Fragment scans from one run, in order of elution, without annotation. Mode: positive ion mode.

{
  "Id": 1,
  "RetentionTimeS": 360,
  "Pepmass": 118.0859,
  "mass": [91.0608, 118.0861],
  "i": [307, 999]
}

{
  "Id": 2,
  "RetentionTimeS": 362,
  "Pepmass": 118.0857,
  "mass": [99.9027, 118.0854],
  "i": [211, 999]
}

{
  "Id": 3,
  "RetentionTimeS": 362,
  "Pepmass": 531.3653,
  "mass": [131.0733, 143.0731, 143.1064, 317.8881, 341.2301, 393.1570, 415.2690, 426.0941, 455.2689, 469.2491, 489.1132, 501.7235, 529.3477, 531.3676],
  "i": [406, 385, 353, 331, 294, 390, 289, 310, 491, 310, 331, 294, 999, 347]
}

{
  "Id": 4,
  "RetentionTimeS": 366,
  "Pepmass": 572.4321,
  "mass": [89.0611, 133.0869, 202.1101, 213.1141, 251.9866, 255.1268, 294.2195, 331.2789, 363.1872, 374.1570, 415.2450, 552.6898, 555.4091, 572.4342],
  "i": [401, 330, 335, 335, 355, 380, 320, 350, 390, 309, 370, 330, 695, 999]
}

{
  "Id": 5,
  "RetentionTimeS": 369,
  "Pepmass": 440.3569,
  "mass": [133.0610, 133.0862, 135.1189, 151.0965, 156.0676, 163.0708, 177.1123, 195.0537, 247.1754, 274.2509, 299.2087, 337.1007, 415.2450, 423.3299],
  "i": [405, 347, 376, 288, 447, 394, 329, 452, 329, 300, 335, 405, 317, 999]
}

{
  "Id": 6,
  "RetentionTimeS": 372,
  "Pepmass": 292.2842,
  "mass": [99.0483, 99.1155, 107.0894, 123.1117, 146.1475, 194.1275, 195.1509, 232.9348, 235.1732, 237.2171, 264.1306, 275.2527],
  "i": [129, 935, 789, 999, 741, 918, 870, 387, 693, 564, 725, 951]
}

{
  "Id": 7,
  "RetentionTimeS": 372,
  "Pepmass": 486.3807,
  "mass": [83.0827, 125.1004, 136.1190, 174.0802, 180.1118, 187.1505, 191.1229, 219.1519, 236.1521, 341.2047, 429.2930, 468.3585, 484.2749, 486.3841],
  "i": [429, 578, 406, 390, 445, 398, 500, 421, 593, 445, 531, 788, 398, 999]
}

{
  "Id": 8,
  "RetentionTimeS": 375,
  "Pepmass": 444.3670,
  "mass": [85.0274, 99.0819, 139.1087, 145.0478, 163.0809, 169.0781, 225.1458, 228.1146, 264.0045, 327.1920, 361.0498, 425.3274, 426.0329, 444.3680],
  "i": [259, 148, 161, 280, 161, 153, 174, 151, 151, 148, 198, 172, 156, 999]
}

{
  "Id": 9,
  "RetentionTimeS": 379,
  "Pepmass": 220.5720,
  "mass": [87.0427, 105.0362, 107.0914, 124.1261, 126.0248, 160.0739, 160.9870, 163.0707, 168.9643, 197.0131, 209.0663, 215.0220, 215.0453, 216.0347],
  "i": [261, 999, 434, 513, 478, 521, 391, 565, 235, 391, 556, 339, 287, 408]
}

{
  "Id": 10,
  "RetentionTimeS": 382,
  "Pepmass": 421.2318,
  "mass": [96.0521, 131.1030, 163.1343, 171.1395, 199.9792, 221.0526, 321.1398, 338.9941, 341.2604, 342.2821, 365.1410, 375.8741, 376.3020, 421.2365],
  "i": [421, 371, 371, 535, 342, 321, 913, 328, 350, 392, 307, 364, 328, 999]
}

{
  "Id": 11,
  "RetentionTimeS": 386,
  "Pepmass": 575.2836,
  "mass": [86.0717, 141.0662, 221.0660, 301.1443, 455.3309, 464.2159, 471.3272, 477.3149, 495.3189, 495.3539, 495.7747, 541.3452, 573.3468, 575.2832],
  "i": [75, 84, 84, 113, 142, 76, 80, 78, 80, 74, 96, 80, 74, 999]
}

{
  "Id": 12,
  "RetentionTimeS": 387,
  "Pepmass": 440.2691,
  "mass": [101.0266, 101.0926, 113.1323, 127.0804, 180.9798, 198.9916, 199.1339, 200.0025, 211.1712, 269.1359, 303.0343, 372.2482, 419.3586, 421.7680],
  "i": [357, 374, 357, 413, 502, 999, 368, 413, 352, 318, 340, 458, 329, 363]
}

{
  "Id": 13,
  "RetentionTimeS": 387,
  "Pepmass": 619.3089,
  "mass": [117.0926, 209.1509, 218.1377, 229.1485, 265.1006, 317.2009, 338.1096, 339.2473, 363.2476, 499.3619, 515.3552, 543.6045, 617.4442, 619.3088],
  "i": [47, 67, 50, 55, 52, 67, 54, 84, 60, 106, 49, 50, 47, 999]
}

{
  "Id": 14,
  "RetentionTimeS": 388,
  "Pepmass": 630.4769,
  "mass": [121.0623, 133.0905, 168.1049, 177.1122, 221.1414, 241.2016, 243.1568, 291.2501, 313.1670, 374.1568, 442.2607, 604.1790, 613.4423, 630.4813],
  "i": [390, 746, 643, 643, 373, 425, 413, 344, 344, 454, 350, 368, 454, 999]
}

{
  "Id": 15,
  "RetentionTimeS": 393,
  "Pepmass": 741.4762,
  "mass": [89.0611, 161.1219, 164.1056, 177.1153, 213.2195, 374.2069, 413.2826, 622.0320, 627.4707, 644.4984, 645.4957, 649.4299, 681.4869, 735.9876],
  "i": [264, 255, 285, 467, 303, 268, 268, 329, 264, 999, 714, 281, 246, 246]
}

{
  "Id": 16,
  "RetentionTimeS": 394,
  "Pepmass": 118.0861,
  "mass": [109.2956, 118.0860],
  "i": [316, 999]
}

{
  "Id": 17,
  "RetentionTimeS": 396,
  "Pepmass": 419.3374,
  "mass": [81.0710, 105.0725, 107.0844, 109.0990, 150.1372, 197.1414, 278.1128, 298.2823, 299.2808, 300.2651, 301.1891, 355.3459, 359.3005, 363.3234],
  "i": [423, 416, 487, 685, 397, 410, 487, 512, 512, 429, 442, 442, 999, 410]
}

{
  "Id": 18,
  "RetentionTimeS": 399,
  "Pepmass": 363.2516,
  "mass": [95.0862, 158.0106, 163.0733, 164.0750, 173.0091, 184.2006, 233.0773, 239.1253, 296.8612, 318.2073, 345.2632, 346.0023, 363.2505],
  "i": [269, 90, 245, 240, 28, 28, 174, 250, 245, 71, 221, 273, 999]
}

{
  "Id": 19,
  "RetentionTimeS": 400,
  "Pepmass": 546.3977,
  "mass": [89.0573, 101.0745, 133.0857, 170.0046, 181.0840, 207.1403, 214.1366, 220.1475, 247.2080, 348.2428, 528.8964, 529.3740, 530.3284, 546.4052],
  "i": [285, 414, 272, 272, 285, 276, 272, 299, 400, 368, 309, 414, 281, 999]
}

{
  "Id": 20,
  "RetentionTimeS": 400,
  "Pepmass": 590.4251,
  "mass": [101.0645, 116.8668, 133.0943, 191.1447, 223.0684, 261.2241, 291.2299, 327.1964, 372.2671, 387.1961, 502.3647, 573.4031, 574.4393, 590.4192],
  "i": [350, 344, 316, 412, 333, 367, 316, 327, 344, 316, 327, 316, 344, 999]
}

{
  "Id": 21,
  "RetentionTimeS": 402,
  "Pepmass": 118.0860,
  "mass": [75.4926, 118.0877],
  "i": [223, 999]
}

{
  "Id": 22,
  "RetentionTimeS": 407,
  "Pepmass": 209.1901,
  "mass": [83.0868, 95.0494, 97.1090, 107.0852, 111.1169, 122.1101, 135.1119, 141.0568, 177.1148, 186.1130, 191.1785, 191.7720, 192.1816, 209.1925],
  "i": [351, 272, 336, 460, 361, 302, 514, 351, 287, 331, 495, 321, 396, 999]
}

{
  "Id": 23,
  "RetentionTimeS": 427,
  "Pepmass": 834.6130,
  "mass": [100.0797, 135.1027, 166.0826, 199.1282, 204.1699, 295.2330, 295.2979, 352.2798, 357.1320, 376.1359, 377.2651, 377.3269, 378.2713, 379.2584],
  "i": [341, 326, 302, 307, 336, 336, 341, 366, 321, 381, 999, 653, 336, 514]
}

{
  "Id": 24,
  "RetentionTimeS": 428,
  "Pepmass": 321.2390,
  "mass": [105.0664, 107.0666, 109.1024, 119.0821, 179.1045, 179.1418, 213.1632, 227.1756, 292.1769, 303.1836, 304.1841, 319.1830, 319.2213, 321.2392],
  "i": [423, 194, 153, 219, 142, 156, 198, 166, 156, 208, 319, 250, 343, 999]
}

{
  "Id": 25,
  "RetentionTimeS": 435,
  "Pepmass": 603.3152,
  "mass": [100.1195, 151.0775, 174.9389, 183.1013, 232.1283, 237.0730, 239.0821, 293.1292, 323.2019, 335.2962, 337.1589, 408.3546, 523.3574, 603.3152],
  "i": [82, 97, 114, 82, 94, 82, 91, 84, 91, 92, 94, 94, 90, 999]
}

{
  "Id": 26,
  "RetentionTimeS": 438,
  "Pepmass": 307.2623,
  "mass": [83.0863, 95.0832, 109.1017, 109.1169, 121.1085, 127.1504, 129.0953, 137.1297, 149.0965, 163.1494, 177.1651, 261.2211, 289.2721, 307.2663],
  "i": [748, 700, 496, 449, 489, 761, 517, 462, 455, 748, 598, 578, 788, 999]
}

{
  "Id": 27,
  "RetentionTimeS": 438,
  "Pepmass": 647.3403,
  "mass": [140.0692, 217.0791, 232.1283, 321.2334, 336.1960, 347.2549, 391.3067, 424.7453, 523.2474, 527.3835, 529.3845, 586.1866, 620.0452, 647.3423],
  "i": [205, 134, 115, 127, 115, 182, 127, 196, 117, 142, 136, 115, 125, 999]
}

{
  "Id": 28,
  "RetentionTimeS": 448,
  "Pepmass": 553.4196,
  "mass": [95.0978, 140.0709, 203.0154, 204.0648, 232.9286, 265.2689, 294.1444, 299.1957, 300.1930, 308.9807, 435.8377, 535.4133, 551.3457, 551.3887],
  "i": [71, 72, 77, 73, 78, 71, 78, 999, 177, 76, 72, 72, 128, 94]
}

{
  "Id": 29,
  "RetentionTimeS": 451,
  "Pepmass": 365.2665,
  "mass": [113.1320, 151.0943, 175.0678, 176.0767, 180.0984, 197.8847, 198.9965, 232.0756, 251.0850, 254.0832, 282.1789, 337.1883, 347.3139, 365.2645],
  "i": [107, 145, 115, 101, 117, 125, 96, 93, 90, 93, 100, 98, 142, 999]
}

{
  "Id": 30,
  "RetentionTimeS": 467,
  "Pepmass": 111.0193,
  "mass": [91.5025, 98.5088, 99.4661, 99.5114, 99.5289, 99.8332, 100.5117, 100.5914, 102.5086, 108.5170, 108.9280, 109.5160],
  "i": [503, 446, 172, 906, 899, 209, 848, 137, 467, 503, 180, 999]
}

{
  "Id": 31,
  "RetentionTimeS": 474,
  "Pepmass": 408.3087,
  "mass": [122.0574, 124.0908, 154.8555, 177.1678, 179.0701, 217.7475, 236.1596, 236.1929, 250.1783, 282.1655, 283.2641, 314.3115, 347.2645, 362.3088],
  "i": [267, 267, 333, 267, 243, 312, 280, 259, 613, 333, 999, 238, 255, 489]
}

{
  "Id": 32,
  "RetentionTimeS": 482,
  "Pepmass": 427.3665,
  "mass": [93.0674, 110.0954, 111.1007, 135.1151, 141.0992, 153.1006, 159.1182, 161.1338, 177.1624, 201.1603, 229.2067, 367.3370, 411.3690, 427.3626],
  "i": [205, 411, 215, 324, 199, 345, 202, 373, 308, 249, 420, 361, 274, 999]
}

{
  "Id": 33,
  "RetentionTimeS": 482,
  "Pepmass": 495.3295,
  "mass": [80.9457, 133.0815, 136.0726, 188.1062, 197.1386, 221.1427, 235.1547, 251.2045, 283.1780, 399.2745, 407.2265, 469.0639, 479.3259, 495.3292],
  "i": [55, 70, 66, 58, 55, 71, 55, 56, 62, 61, 61, 59, 72, 999]
}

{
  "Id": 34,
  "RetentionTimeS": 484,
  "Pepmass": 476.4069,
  "mass": [83.0881, 107.0873, 121.0983, 147.1200, 150.1349, 159.1146, 173.1294, 203.1855, 215.1810, 232.1617, 255.2094, 309.2793, 355.3011, 441.3733],
  "i": [556, 556, 518, 556, 496, 541, 541, 556, 503, 579, 496, 999, 646, 571]
}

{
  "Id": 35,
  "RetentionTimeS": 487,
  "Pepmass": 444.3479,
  "mass": [83.0519, 95.0494, 189.1738, 190.9992, 221.7849, 231.2267, 232.1799, 243.2058, 252.8994, 364.3550, 370.3062, 411.3410, 442.3654, 444.3486],
  "i": [117, 103, 114, 99, 126, 123, 101, 106, 139, 115, 117, 108, 132, 999]
}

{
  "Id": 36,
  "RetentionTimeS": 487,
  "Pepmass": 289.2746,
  "mass": [80.9440, 113.1299, 173.1503, 204.1273, 214.2095, 235.2372, 257.1821, 270.0237, 271.2601, 272.1086, 272.2664, 274.2245, 274.7120, 289.2766],
  "i": [293, 614, 376, 284, 82, 412, 632, 183, 586, 156, 513, 312, 128, 999]
}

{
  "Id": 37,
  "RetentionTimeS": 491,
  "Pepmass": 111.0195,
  "mass": [109.0153, 111.0191],
  "i": [159, 999]
}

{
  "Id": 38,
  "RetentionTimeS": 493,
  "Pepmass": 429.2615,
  "mass": [90.9756, 107.0895, 145.0897, 157.0876, 201.1703, 206.8948, 213.1666, 254.1976, 259.1949, 297.2419, 305.2396, 337.1266, 413.3518, 429.2656],
  "i": [261, 280, 229, 234, 270, 243, 229, 339, 289, 229, 266, 335, 257, 999]
}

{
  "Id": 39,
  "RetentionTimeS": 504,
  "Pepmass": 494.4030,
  "mass": [95.0473, 105.0724, 115.1126, 133.0814, 148.1245, 256.2389, 267.2375, 306.1458, 337.2716, 449.3866, 475.4094, 484.3541, 491.3802, 494.4066],
  "i": [504, 556, 547, 547, 591, 504, 582, 521, 782, 999, 808, 521, 791, 712]
}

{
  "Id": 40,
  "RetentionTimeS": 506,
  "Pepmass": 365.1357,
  "mass": [80.9475, 134.0878, 195.0646, 222.0689, 223.0981, 243.0947, 247.1267, 270.8833, 288.8495, 347.3160, 351.3287, 363.2766, 363.3142, 365.1335],
  "i": [421, 386, 500, 526, 456, 368, 438, 350, 421, 386, 421, 999, 517, 902]
}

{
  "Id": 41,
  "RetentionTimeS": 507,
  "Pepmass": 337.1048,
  "mass": [122.0486, 137.1322, 162.9084, 167.1579, 179.0887, 181.1591, 206.1375, 222.9143, 224.1031, 253.9945, 289.2960, 319.2722, 335.2855, 337.1081],
  "i": [239, 303, 278, 298, 278, 214, 273, 199, 179, 189, 199, 149, 149, 999]
}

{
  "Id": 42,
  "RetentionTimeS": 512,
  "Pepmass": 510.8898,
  "mass": [81.0316, 115.1133, 117.0906, 128.0818, 159.1265, 163.0783, 175.1282, 212.1168, 233.1726, 257.2509, 269.7101, 331.2968, 449.7251, 509.3457],
  "i": [184, 606, 369, 208, 193, 220, 476, 193, 190, 354, 375, 184, 184, 999]
}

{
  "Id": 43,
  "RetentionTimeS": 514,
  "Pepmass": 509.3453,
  "mass": [75.0426, 99.0819, 115.1123, 117.0910, 173.1558, 187.1642, 228.1718, 231.1986, 233.1685, 377.1200, 405.3169, 445.3351, 465.3777, 509.3441],
  "i": [185, 189, 410, 192, 514, 221, 260, 280, 182, 179, 195, 244, 228, 999]
}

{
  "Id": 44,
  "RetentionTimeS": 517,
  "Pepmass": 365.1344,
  "mass": [90.9755, 101.0566, 121.0995, 151.0961, 158.9591, 184.8892, 223.9067, 244.0163, 247.2410, 254.8696, 265.9558, 319.3005, 352.2351, 363.2099],
  "i": [728, 670, 642, 670, 457, 699, 728, 528, 885, 742, 670, 614, 999, 442]
}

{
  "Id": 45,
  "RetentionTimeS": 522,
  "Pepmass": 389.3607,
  "mass": [113.1326, 129.0535, 130.0578, 147.0624, 149.0228, 149.0623, 167.0345, 241.1787, 259.1919, 261.1532, 279.1562, 295.3009, 321.7557, 371.3353],
  "i": [158, 93, 45, 65, 999, 48, 367, 67, 45, 44, 108, 48, 47, 46]
}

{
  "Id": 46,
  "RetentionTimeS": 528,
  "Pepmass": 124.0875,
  "mass": [123.0904, 124.0405, 124.0872, 124.3144, 124.4008],
  "i": [282, 267, 999, 96, 262]
}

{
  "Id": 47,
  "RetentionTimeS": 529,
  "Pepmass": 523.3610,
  "mass": [101.0605, 225.1546, 253.8738, 271.1582, 271.2237, 279.2376, 282.1819, 282.2821, 285.2759, 350.8110, 503.3187, 505.4572, 521.3436, 523.3605],
  "i": [126, 101, 105, 97, 90, 97, 115, 90, 117, 92, 88, 92, 86, 999]
}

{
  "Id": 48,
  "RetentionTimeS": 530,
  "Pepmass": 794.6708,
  "mass": [97.0992, 158.9640, 195.1562, 230.0490, 257.7401, 270.2507, 283.2621, 284.2647, 490.9569, 523.4745, 613.7299, 792.6468, 792.9925, 794.6663],
  "i": [372, 322, 350, 350, 339, 531, 852, 508, 350, 344, 361, 361, 514, 999]
}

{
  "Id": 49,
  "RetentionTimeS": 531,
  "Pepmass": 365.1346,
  "mass": [90.9754, 140.0644, 157.1246, 158.9640, 184.8836, 186.8893, 198.2314, 200.9077, 223.0119, 250.8894, 296.8603, 320.8645, 360.8266, 365.1387],
  "i": [343, 262, 306, 275, 281, 293, 300, 275, 331, 381, 412, 343, 293, 999]
}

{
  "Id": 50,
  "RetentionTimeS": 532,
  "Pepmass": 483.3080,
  "mass": [99.1174, 121.1016, 143.1111, 148.9387, 163.1138, 184.8892, 228.8987, 242.2554, 264.2692, 313.8461, 349.2749, 392.3452, 438.4481, 483.3092],
  "i": [147, 149, 126, 114, 151, 114, 114, 128, 154, 116, 119, 137, 119, 999]
}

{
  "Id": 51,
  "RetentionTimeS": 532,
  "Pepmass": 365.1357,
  "mass": [90.9773, 158.9640, 178.8784, 184.8905, 226.9518, 243.1225, 252.8797, 295.0869, 298.8680, 301.7066, 320.0075, 327.1809, 350.2080, 365.1351],
  "i": [241, 232, 261, 339, 281, 285, 232, 249, 188, 179, 208, 122, 175, 999]
}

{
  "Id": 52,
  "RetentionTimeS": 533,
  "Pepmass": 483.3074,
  "mass": [95.0862, 136.0795, 137.1460, 157.0823, 183.1390, 183.2090, 208.9296, 235.2096, 265.2721, 273.2048, 282.8904, 467.3734, 468.3538, 483.3087],
  "i": [93, 103, 98, 103, 92, 115, 97, 95, 103, 89, 95, 136, 110, 999]
}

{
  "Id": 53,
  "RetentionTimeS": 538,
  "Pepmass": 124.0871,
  "mass": [101.1045, 124.0859],
  "i": [170, 999]
}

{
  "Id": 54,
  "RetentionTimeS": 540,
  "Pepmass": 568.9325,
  "mass": [133.1045, 149.1305, 159.0193, 162.1531, 173.1570, 199.1647, 204.1671, 214.1513, 275.2195, 299.2877, 301.9382, 311.2597, 567.3766, 567.4283],
  "i": [500, 999, 531, 686, 484, 523, 609, 452, 476, 445, 460, 452, 445, 882]
}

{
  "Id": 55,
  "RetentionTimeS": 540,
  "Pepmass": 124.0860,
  "mass": [87.9725, 124.0863],
  "i": [162, 999]
}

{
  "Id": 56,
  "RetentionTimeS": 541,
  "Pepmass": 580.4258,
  "mass": [115.1107, 116.1137, 117.0931, 173.1552, 173.1895, 175.1347, 231.1935, 241.2017, 270.2296, 289.2401, 298.7367, 301.2222, 331.2101, 464.3701],
  "i": [999, 414, 375, 731, 282, 268, 385, 364, 268, 467, 432, 418, 450, 307]
}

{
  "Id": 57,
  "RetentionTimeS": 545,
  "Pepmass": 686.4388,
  "mass": [97.1032, 141.1607, 144.1333, 173.1137, 185.1542, 281.2746, 328.0916, 387.8069, 634.5089, 666.5048, 683.5145, 684.4637, 684.5122, 686.4388],
  "i": [103, 95, 118, 92, 96, 96, 86, 89, 89, 98, 190, 87, 138, 999]
}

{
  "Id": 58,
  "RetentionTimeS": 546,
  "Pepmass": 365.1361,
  "mass": [96.9171, 158.9616, 180.0877, 184.8919, 226.9541, 252.9215, 254.8633, 277.9935, 281.1212, 296.8783, 320.8654, 325.0560, 363.1568, 365.1385],
  "i": [228, 279, 198, 304, 177, 350, 233, 188, 264, 365, 198, 259, 294, 999]
}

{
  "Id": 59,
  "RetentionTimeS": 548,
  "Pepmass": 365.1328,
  "mass": [101.0645, 149.0237, 156.0923, 158.9616, 180.9183, 189.1109, 226.9532, 228.9168, 243.1134, 252.8772, 320.8617, 347.3199, 363.2817, 365.1338],
  "i": [130, 133, 122, 117, 154, 173, 279, 157, 128, 178, 117, 114, 114, 999]
}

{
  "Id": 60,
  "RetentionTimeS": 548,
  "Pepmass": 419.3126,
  "mass": [82.9450, 85.0988, 127.1492, 128.1538, 149.0246, 150.0349, 167.0293, 172.1394, 195.1258, 275.1700, 333.1230, 374.8608, 417.3823, 419.3084],
  "i": [481, 666, 416, 472, 999, 416, 611, 527, 537, 481, 435, 555, 462, 796]
}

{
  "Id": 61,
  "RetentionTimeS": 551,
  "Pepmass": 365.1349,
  "mass": [90.9735, 133.0860, 156.9826, 158.9719, 176.1952, 179.0938, 226.9539, 242.1100, 282.1852, 284.1589, 284.2997, 331.7925, 363.2057, 365.1351],
  "i": [252, 210, 242, 284, 284, 174, 252, 258, 242, 158, 189, 174, 168, 999]
}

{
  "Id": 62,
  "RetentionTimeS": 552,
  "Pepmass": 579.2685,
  "mass": [96.9914, 133.1021, 142.9396, 164.9201, 164.9622, 166.9144, 188.1470, 210.9245, 227.1905, 242.2183, 511.2828, 550.2337, 567.4141, 576.4965],
  "i": [74, 70, 193, 999, 88, 102, 79, 132, 84, 83, 77, 75, 74, 122]
}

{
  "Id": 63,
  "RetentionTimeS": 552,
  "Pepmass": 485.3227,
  "mass": [141.1275, 147.0813, 160.8948, 165.1283, 189.1655, 205.1082, 215.1851, 291.7285, 314.2900, 318.8421, 369.3641, 461.3374, 483.4006, 485.3244],
  "i": [126, 132, 109, 95, 122, 107, 115, 124, 113, 113, 311, 97, 262, 999]
}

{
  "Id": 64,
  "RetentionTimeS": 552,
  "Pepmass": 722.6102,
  "mass": [89.0648, 169.2020, 227.2015, 241.2125, 255.2318, 256.2348, 283.2649, 295.2689, 369.3501, 481.3142, 595.2406, 715.7581, 720.6185, 722.6174],
  "i": [163, 167, 343, 163, 999, 295, 271, 165, 194, 167, 165, 202, 194, 832]
}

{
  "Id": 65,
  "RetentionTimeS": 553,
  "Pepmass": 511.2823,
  "mass": [142.8260, 142.9388, 144.9338, 147.1133, 149.0625, 160.9496, 161.1673, 184.9757, 297.3032, 374.1491, 382.3438, 451.4595, 476.3772, 511.2819],
  "i": [28, 999, 97, 35, 29, 129, 32, 29, 27, 29, 30, 31, 31, 205]
}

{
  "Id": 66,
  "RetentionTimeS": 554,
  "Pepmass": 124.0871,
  "mass": [97.0757, 124.0863],
  "i": [183, 999]
}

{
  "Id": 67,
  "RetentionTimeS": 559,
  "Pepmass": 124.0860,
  "mass": [112.9524, 124.0875],
  "i": [95, 999]
}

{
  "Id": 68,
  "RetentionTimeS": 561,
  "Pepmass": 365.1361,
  "mass": [151.0936, 158.9629, 182.8890, 184.8919, 185.8907, 217.0381, 219.2078, 250.8865, 252.8731, 295.0999, 319.2827, 347.2829, 363.2742, 365.1337],
  "i": [170, 142, 149, 198, 212, 173, 163, 149, 135, 149, 184, 166, 160, 999]
}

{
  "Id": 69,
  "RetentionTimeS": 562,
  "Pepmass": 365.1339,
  "mass": [86.8869, 107.9694, 151.0959, 184.8863, 185.8905, 252.8707, 282.9939, 296.8574, 338.0023, 347.2492, 347.3105, 363.2549, 365.1342],
  "i": [29, 284, 284, 397, 255, 215, 186, 206, 313, 294, 250, 152, 999]
}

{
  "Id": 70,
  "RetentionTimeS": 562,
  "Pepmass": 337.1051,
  "mass": [82.9449, 101.0624, 121.1015, 135.0009, 156.1990, 164.1156, 200.9471, 208.1457, 256.8663, 267.0946, 321.2639, 335.1831, 337.1025],
  "i": [383, 358, 270, 320, 38, 295, 226, 346, 308, 459, 232, 201, 999]
}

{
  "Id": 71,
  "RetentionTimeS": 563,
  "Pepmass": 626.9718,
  "mass": [115.1112, 117.0903, 173.1542, 185.1323, 222.8853, 231.1994, 243.1770, 256.9595, 261.2047, 265.1877, 269.7088, 369.3505, 482.8766, 558.6826],
  "i": [918, 675, 999, 475, 378, 464, 702, 389, 432, 475, 378, 723, 394, 437]
}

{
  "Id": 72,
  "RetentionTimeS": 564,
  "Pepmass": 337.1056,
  "mass": [107.0645, 170.9649, 190.9028, 191.1501, 203.0633, 216.7480, 296.9978, 303.3142, 319.2823, 329.2985, 331.7453, 337.1057],
  "i": [509, 490, 370, 546, 426, 55, 333, 398, 647, 55, 416, 999]
}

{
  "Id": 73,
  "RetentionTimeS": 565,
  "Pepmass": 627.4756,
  "mass": [101.1001, 115.1122, 119.0952, 133.0953, 173.1516, 185.1391, 214.1585, 218.0320, 222.8811, 231.1945, 269.7231, 309.2928, 337.2355, 627.4797],
  "i": [322, 583, 341, 331, 999, 331, 322, 345, 560, 369, 327, 341, 373, 406]
}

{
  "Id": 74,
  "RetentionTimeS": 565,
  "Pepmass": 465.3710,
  "mass": [135.1188, 137.1251, 145.0368, 151.0716, 193.1840, 226.9480, 238.1118, 246.1293, 310.8459, 352.7910, 353.7961, 422.3600, 447.4009, 465.3695],
  "i": [500, 526, 526, 660, 544, 553, 535, 508, 482, 740, 500, 544, 508, 999]
}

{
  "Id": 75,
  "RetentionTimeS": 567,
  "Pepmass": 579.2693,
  "mass": [85.1026, 106.0756, 109.0963, 117.0948, 131.0849, 142.9399, 160.9530, 164.9203, 167.0963, 210.9236, 219.2080, 241.2111, 270.9917, 563.4766],
  "i": [142, 153, 144, 169, 166, 336, 155, 999, 142, 203, 161, 139, 180, 183]
}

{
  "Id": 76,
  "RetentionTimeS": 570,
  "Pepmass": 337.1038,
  "mass": [82.9450, 100.0797, 127.1543, 151.0961, 169.0367, 207.0975, 208.9038, 211.1018, 268.1682, 293.0714, 310.9056, 317.1691, 320.2923, 337.1060],
  "i": [374, 367, 297, 464, 380, 432, 168, 387, 586, 284, 290, 213, 387, 999]
}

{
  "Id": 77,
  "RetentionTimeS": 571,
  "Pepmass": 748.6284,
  "mass": [108.0864, 139.1462, 219.2112, 253.2159, 262.9333, 267.2335, 281.2474, 282.2508, 309.2845, 447.3129, 512.8726, 670.9464, 745.5969, 748.6310],
  "i": [163, 129, 167, 229, 127, 234, 966, 357, 175, 138, 131, 129, 136, 999]
}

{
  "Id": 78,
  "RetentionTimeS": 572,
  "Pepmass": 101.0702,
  "mass": [100.0877, 101.0691, 101.0946],
  "i": [225, 999, 280]
}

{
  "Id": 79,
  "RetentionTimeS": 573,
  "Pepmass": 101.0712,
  "mass": [101.0703],
  "i": [999]
}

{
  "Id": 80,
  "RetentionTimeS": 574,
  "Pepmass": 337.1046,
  "mass": [190.7905, 222.9083, 267.0983, 284.1123, 284.1525, 319.2792, 337.1051],
  "i": [532, 321, 403, 55, 458, 467, 999]
}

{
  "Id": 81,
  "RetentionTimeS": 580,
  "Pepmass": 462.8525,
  "mass": [80.9439, 90.9792, 107.9633, 113.1383, 139.0734, 140.0668, 158.9614, 183.1740, 226.9529, 267.0169, 282.8871, 295.0895, 427.3055, 447.4094],
  "i": [352, 450, 380, 591, 450, 436, 999, 450, 345, 528, 443, 380, 401, 464]
}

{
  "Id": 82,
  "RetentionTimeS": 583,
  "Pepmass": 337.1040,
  "mass": [107.9715, 184.8890, 224.9159, 236.8862, 242.8436, 252.8801, 256.1212, 272.9648, 276.8773, 293.2923, 337.1053],
  "i": [292, 314, 157, 157, 185, 264, 34, 208, 314, 247, 999]
}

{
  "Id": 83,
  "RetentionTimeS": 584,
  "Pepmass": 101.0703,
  "mass": [101.0700],
  "i": [999]
}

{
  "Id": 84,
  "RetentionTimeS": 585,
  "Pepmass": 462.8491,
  "mass": [90.9748, 120.9900, 141.1818, 158.9611, 160.9653, 171.1365, 184.8903, 226.9501, 265.2007, 359.7586, 387.1216, 392.7705, 417.7516, 444.1646],
  "i": [394, 263, 252, 263, 289, 347, 347, 999, 300, 258, 258, 305, 300, 294]
}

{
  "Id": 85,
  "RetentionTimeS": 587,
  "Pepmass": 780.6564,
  "mass": [133.0871, 174.9416, 177.1229, 195.1371, 227.2051, 241.2162, 255.2299, 256.2335, 269.2451, 270.2531, 283.2629, 349.2011, 778.6908, 780.6474],
  "i": [455, 289, 268, 319, 455, 395, 719, 438, 999, 259, 438, 280, 268, 638]
}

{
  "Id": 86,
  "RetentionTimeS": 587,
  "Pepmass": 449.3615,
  "mass": [149.0250, 158.9692, 195.1259, 239.1531, 281.8384, 334.8562, 342.7745, 380.9205, 383.1469, 402.9657, 435.3153, 447.2752, 447.3917, 449.3604],
  "i": [107, 110, 110, 118, 110, 125, 114, 105, 130, 177, 143, 112, 134, 999]
}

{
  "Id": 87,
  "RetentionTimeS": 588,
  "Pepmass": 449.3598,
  "mass": [154.9668, 167.0370, 180.0931, 216.9227, 224.9788, 226.9501, 337.1116, 361.1971, 380.9630, 405.3586, 405.3955, 446.3044, 447.2864, 449.3608],
  "i": [562, 847, 437, 668, 357, 437, 390, 351, 450, 576, 377, 397, 377, 999]
}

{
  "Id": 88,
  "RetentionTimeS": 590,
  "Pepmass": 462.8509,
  "mass": [90.9772, 158.9672, 184.2193, 226.9529, 255.9369, 265.1976, 282.8335, 284.8128, 294.9358, 296.8679, 366.1289, 414.7870, 445.4184, 460.3986],
  "i": [259, 238, 242, 999, 242, 318, 330, 230, 334, 301, 226, 251, 226, 251]
}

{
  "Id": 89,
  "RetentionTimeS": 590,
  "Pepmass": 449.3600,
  "mass": [107.9695, 149.0260, 168.0404, 195.1313, 216.9238, 262.8589, 265.2332, 310.8879, 312.9734, 329.1797, 361.1402, 382.9869, 405.3551, 449.3605],
  "i": [438, 331, 347, 321, 235, 245, 260, 260, 224, 260, 229, 352, 275, 999]
}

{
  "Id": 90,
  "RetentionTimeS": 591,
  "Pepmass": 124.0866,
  "mass": [105.9526, 124.0871],
  "i": [109, 999]
}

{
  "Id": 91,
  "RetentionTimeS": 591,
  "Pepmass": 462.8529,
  "mass": [90.9750, 149.0066, 158.9642, 210.1121, 226.9513, 250.9838, 252.8739, 256.9619, 332.8506, 367.2594, 375.1608, 388.1119, 395.8615, 460.3857],
  "i": [529, 296, 465, 307, 999, 211, 270, 222, 254, 227, 270, 222, 190, 248]
}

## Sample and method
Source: Homo sapiens
Instrument: maXis
Material: skin swab, Face
Method: C18 positive ESI, maXis Q-TOF
Clinical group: healthy
Treatment: personal products resumed
Time: week 9
Project: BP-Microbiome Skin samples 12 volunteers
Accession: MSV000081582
